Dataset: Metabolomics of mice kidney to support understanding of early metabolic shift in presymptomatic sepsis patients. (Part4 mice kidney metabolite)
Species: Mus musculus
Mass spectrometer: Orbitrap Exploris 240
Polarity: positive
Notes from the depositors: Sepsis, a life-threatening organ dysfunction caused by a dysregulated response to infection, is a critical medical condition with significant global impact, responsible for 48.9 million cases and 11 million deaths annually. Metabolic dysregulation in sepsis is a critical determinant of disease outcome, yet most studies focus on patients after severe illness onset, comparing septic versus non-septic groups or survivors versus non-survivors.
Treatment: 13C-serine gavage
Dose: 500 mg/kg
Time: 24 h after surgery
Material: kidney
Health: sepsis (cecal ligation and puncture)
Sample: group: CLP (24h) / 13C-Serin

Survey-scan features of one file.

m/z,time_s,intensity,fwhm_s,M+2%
535.400,591,1.4e5,11,-
383.141,592,2.2e5,4,-
214.217,592,2.1e5,4,-
343.332,594,7.7e5,5,-
311.220,595,1.5e5,6,-
289.238,596,1.4e5,5,-
571.931,596,1.5e5,20,-
412.378,597,2.2e5,4,-
285.243,598,2.7e5,10,-
329.211,598,2.3e5,4,-
243.195,598,1.7e5,8,-
568.340,598,1.1e6,4,-
571.429,598,2.4e5,13,-
570.421,598,1.6e5,3,-
526.395,599,1.7e5,3,-
463.131,600,1.4e6,4,27
371.101,600,4.4e5,4,-
480.158,600,3.9e5,4,22
445.120,600,3.3e5,4,-
297.083,600,3.0e5,4,-
223.064,600,2.7e5,4,-
167.055,600,2.0e5,3,-
358.241,600,1.4e5,7,-
228.232,601,2.6e5,5,-
544.340,602,1.1e6,4,-
376.297,602,1.5e5,209,-
367.251,603,1.7e5,4,-
400.342,603,1.4e5,5,-
272.258,604,1.3e6,5,-
294.240,604,3.8e5,5,-
353.230,604,3.7e5,9,-
309.240,606,1.5e5,21,-
549.416,608,2.3e5,20,-
360.363,609,1.7e5,5,-
228.232,609,1.0e6,5,-
250.214,609,1.7e5,5,-
87.077,610,2.5e5,42,-
299.258,612,7.2e5,11,-
313.274,612,4.6e5,11,-
321.240,612,1.4e5,12,-
261.242,615,5.0e5,5,-
363.172,617,7.2e5,4,-
385.154,617,4.3e5,5,-
394.214,617,1.5e5,3,-
311.295,617,1.5e5,9,-
283.263,618,4.3e5,149,-
305.269,618,1.7e5,5,-
325.235,619,2.2e5,6,-
87.084,619,2.1e5,12,-
527.403,619,1.9e5,18,-
370.295,620,1.7e5,9,-
364.342,626,4.0e5,5,-
471.237,626,3.0e5,5,-
444.299,626,2.5e5,5,-
449.254,626,2.0e5,4,-
487.211,626,1.6e5,4,-
347.316,626,1.5e5,4,-
371.101,629,6.8e5,5,18
228.232,631,3.8e5,6,-
314.268,632,1.5e5,5,-
688.521,633,3.6e5,6,-
488.325,634,6.3e5,5,-
408.368,634,5.1e5,5,-
644.495,634,4.8e5,9,-
493.281,634,1.8e5,4,-
515.263,635,2.2e5,5,-
279.232,635,1.6e5,16,-
379.238,636,4.8e5,4,-
362.212,636,1.9e5,4,-
556.442,637,6.3e5,6,-
250.086,637,3.0e5,4,-
172.133,638,8.5e5,7,-
512.416,638,6.8e5,6,-
173.117,638,2.2e5,7,-
361.307,638,1.5e5,3,-
303.253,639,1.2e6,4,-
285.242,639,1.0e6,4,-
194.115,639,8.0e5,5,-
155.107,639,5.0e5,7,-
341.209,639,2.9e5,4,-
188.128,639,2.2e5,6,-
469.393,639,1.6e5,7,-
320.279,639,1.4e5,4,-
749.463,640,1.5e5,5,-
452.395,641,5.5e5,5,-
424.363,641,3.3e5,7,-
532.352,642,5.4e5,5,-
727.451,642,1.9e5,6,-
732.547,642,2.2e5,6,-
705.437,643,2.6e5,7,-
261.221,643,1.7e5,6,-
401.338,644,1.6e5,5,-
683.424,645,3.9e5,6,-
600.468,647,5.7e5,7,-
661.411,647,5.4e5,5,-
368.425,647,3.3e5,55,-
496.421,648,6.6e5,5,-
576.378,648,2.4e5,5,-
557.445,648,2.0e5,6,-
639.398,650,6.5e5,5,-
512.416,650,6.3e5,6,-
617.385,651,7.0e5,6,-
468.390,651,5.5e5,7,-
503.887,651,1.6e5,16,-
485.356,652,1.5e5,4,-
595.372,653,9.3e5,6,-
380.337,653,1.4e5,15,-
336.326,654,3.2e5,13,-
672.490,654,1.8e5,7,-
281.247,654,1.5e5,16,-
463.343,654,1.5e5,5,-
573.359,655,9.8e5,5,-
540.447,655,3.9e5,5,-
441.330,656,2.1e5,5,-
620.404,656,1.9e5,5,-
628.464,657,2.5e5,7,-
551.345,658,9.5e5,6,-
399.359,658,5.2e5,5,-
397.304,658,1.4e5,5,-
584.438,659,3.0e5,6,-
776.573,659,2.4e5,5,-
468.290,659,1.5e5,5,-
529.332,660,8.6e5,6,-
732.548,660,3.6e5,5,-
584.472,661,1.8e5,5,-
507.319,662,5.7e5,6,-
255.232,662,3.9e5,7,-
253.214,662,7.9e5,5,-
688.521,662,5.6e5,5,-
237.221,662,1.8e5,7,-
485.306,664,3.6e5,6,-
952.579,664,2.1e5,6,-
644.495,664,7.5e5,5,-
496.385,664,2.5e5,5,-
600.468,665,9.0e5,5,-
908.552,665,2.6e5,7,-
716.516,665,1.4e5,5,-
414.270,667,3.0e5,12,-
556.442,667,1.1e6,5,-
864.526,668,4.0e5,6,-
429.240,668,2.3e5,10,-
422.327,668,1.8e5,6,-
512.416,669,1.3e6,5,-
413.266,669,1.0e6,12,-
312.363,669,1.7e5,9,-
358.368,669,1.5e5,5,-
71.086,669,2.5e5,20,-
468.390,671,1.3e6,5,-
820.500,671,4.4e5,6,-
292.285,671,4.0e5,5,-
584.437,671,2.5e5,7,-
297.240,671,2.3e5,6,-
424.363,672,1.3e6,5,7
659.287,672,3.5e5,5,-
637.305,672,2.5e5,5,-
380.337,673,9.0e5,5,-
363.311,673,5.6e5,5,-
776.474,673,3.7e5,7,-
319.284,674,1.0e6,5,-
336.311,674,6.4e5,5,-
540.411,675,2.7e5,5,-
732.448,677,3.6e5,7,-
269.248,677,3.0e5,7,-
280.263,679,2.0e5,5,-
688.421,679,2.6e5,7,-
644.395,680,2.2e5,6,-
87.084,681,2.0e5,17,-
349.237,681,1.7e5,5,-
600.369,681,1.5e5,6,-
289.274,682,2.0e5,19,-
790.589,683,1.6e5,8,-
746.563,685,3.3e5,8,-
702.537,687,4.4e5,8,-
658.510,689,6.4e5,8,-
614.484,691,8.5e5,8,-
553.408,692,5.3e5,24,-
570.458,692,9.4e5,8,-
699.268,692,3.5e5,85,-
548.452,694,1.7e5,35,-
513.415,694,1.5e5,24,-
526.432,695,9.4e5,9,-
482.405,696,9.1e5,8,-
661.312,696,2.9e5,97,-
371.363,699,2.6e5,7,-
272.258,699,1.9e5,6,-
255.232,700,4.5e5,7,-
277.214,700,1.5e5,6,-
438.379,700,6.4e5,9,-
394.353,700,2.7e5,10,-
339.251,700,1.7e5,6,-
790.589,700,1.4e5,7,-
87.077,701,2.6e5,13,-
315.253,702,4.7e5,5,-
377.326,702,1.4e5,10,-
746.563,703,3.2e5,8,-
340.358,704,1.9e5,23,-
350.327,704,1.7e5,50,-
702.537,705,3.9e5,8,-
677.335,706,1.3e6,120,-
371.316,706,1.1e6,12,-
